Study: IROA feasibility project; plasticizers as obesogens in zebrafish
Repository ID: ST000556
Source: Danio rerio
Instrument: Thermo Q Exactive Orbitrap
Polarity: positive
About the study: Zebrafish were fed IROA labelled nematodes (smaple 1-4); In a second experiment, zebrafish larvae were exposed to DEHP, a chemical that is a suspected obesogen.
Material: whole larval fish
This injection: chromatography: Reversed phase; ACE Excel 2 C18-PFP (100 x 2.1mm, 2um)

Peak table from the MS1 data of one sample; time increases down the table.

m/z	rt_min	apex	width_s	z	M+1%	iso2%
135.558	11.43	6.7e4	3	-	-	-
121.077	11.43	6.4e4	3	-	-	-
413.101	11.43	6.0e4	1	-	-	-
84.057	11.43	5.8e4	5	-	-	-
304.094	11.43	5.7e4	2	-	-	-
550.242	11.43	5.3e4	1	2	38	-
132.540	11.43	4.8e4	2	-	-	-
74.023	11.43	4.6e4	2	-	-	-
311.196	11.43	4.5e4	3	-	-	-
157.553	11.43	3.9e4	3	-	-	-
144.563	11.43	2.2e5	3	-	-	-
289.049	11.43	1.6e5	3	1	14	-
142.525	11.43	8.4e4	2	-	-	-
386.138	11.43	7.1e4	3	-	-	-
156.030	11.43	5.7e4	3	-	-	-
205.573	11.43	5.6e4	2	-	-	-
147.025	11.43	5.5e4	3	-	-	-
152.552	11.44	3.0e5	2	-	-	-
141.044	11.44	1.5e5	3	-	-	-
350.091	11.44	4.1e4	3	-	-	-
636.223	11.44	5.6e4	1	-	-	-
153.127	11.44	5.3e4	2	-	-	-
614.245	11.44	1.9e5	2	1	27	-
88.023	11.44	1.9e5	15	-	-	-
171.137	11.44	9.7e4	4	-	-	-
185.627	11.44	6.1e4	122	-	-	-
204.566	11.44	5.7e4	2	-	-	-
409.152	11.44	4.5e4	1	-	-	-
172.045	11.44	4.3e4	2	-	-	-
437.182	11.44	3.9e4	1	-	-	-
317.196	11.45	1.4e5	2	-	-	-
89.507	11.45	1.1e5	2	-	-	-
74.096	11.45	5.4e4	388	-	-	-
299.185	11.45	5.0e4	2	-	-	-
592.262	11.45	4.8e4	1	-	-	-
392.287	11.45	4.6e4	257	-	-	-
608.224	11.45	4.1e4	1	-	-	-
456.689	11.45	4.0e4	1	2	33	-
674.505	11.45	4.0e4	4	-	-	-
84.064	11.45	3.2e5	5	-	-	-
226.559	11.45	2.3e5	2	2	26	-
248.555	11.45	2.0e5	2	-	-	-
90.507	11.45	6.3e4	5	-	-	-
311.182	11.45	4.6e4	3	-	-	-
143.041	11.45	3.9e4	2	-	-	-
118.065	11.46	2.0e5	4	-	-	-
187.087	11.46	1.9e5	2	-	-	-
653.257	11.46	1.4e5	2	1	45	-
144.081	11.46	1.1e5	3	1	11	-
339.176	11.46	1.0e5	2	1	22	-
271.068	11.46	9.2e4	2	-	-	-
349.112	11.46	7.6e4	4	-	-	-
74.024	11.46	5.8e4	2	-	-	-
261.159	11.46	4.5e4	2	-	-	-
343.106	11.46	1.6e5	2	1	22	-
117.057	11.46	1.3e5	2	-	-	-
203.081	11.46	9.7e4	2	-	-	-
143.072	11.46	7.8e4	2	-	-	-
97.076	11.46	7.1e4	287	-	-	-
224.070	11.46	6.1e4	2	-	-	-
609.293	11.46	5.4e4	2	1	28	-
83.536	11.46	4.8e4	1	-	-	-
115.054	11.46	4.7e4	2	-	-	-
142.539	11.46	2.6e5	3	-	-	-
132.081	11.46	2.5e5	2	1	11	-
631.276	11.46	2.4e5	2	1	39	-
328.060	11.46	2.3e5	2	1	16	-
113.036	11.46	9.5e4	5	-	-	-
150.525	11.46	8.3e4	2	-	-	-
304.141	11.46	6.9e4	2	-	-	-
170.059	11.46	6.4e4	2	-	-	-
476.195	11.46	5.1e4	1	-	-	-
183.566	11.46	4.1e4	2	-	-	-
350.206	11.47	3.3e5	2	1	22	-
111.541	11.47	3.0e5	6	-	-	-
246.065	11.47	2.0e5	2	2	30	-
268.060	11.47	1.7e5	2	2	19	-
336.192	11.47	1.7e5	2	1	29	-
147.068	11.47	1.2e5	2	-	-	-
108.536	11.47	8.2e4	3	-	-	-
171.038	11.47	7.6e4	2	-	-	-
163.544	11.47	5.7e4	2	-	-	-
647.239	11.47	5.2e4	2	1	39	-
141.958	11.47	4.3e4	4	-	-	-
144.020	11.47	4.1e4	2	-	-	-
175.576	11.47	3.9e4	2	-	-	-
156.545	11.47	3.8e4	2	-	-	-
154.539	11.47	6.7e4	2	-	-	-
384.123	11.47	8.5e4	3	1	37	-
88.023	11.48	2.3e5	3	-	-	-
89.507	11.48	1.2e5	6	-	-	-
102.006	11.49	7.4e4	10	-	-	-
407.298	11.49	5.6e4	4	1	27	-
369.189	11.49	4.6e4	2	-	-	-
424.327	11.49	1.4e5	5	1	24	-
102.063	11.49	5.2e4	2	-	-	-
88.023	11.50	1.3e5	17	-	-	-
429.282	11.50	6.9e4	4	1	23	-
73.532	11.50	5.2e4	4	-	-	-
102.061	11.51	7.7e4	34	-	-	-
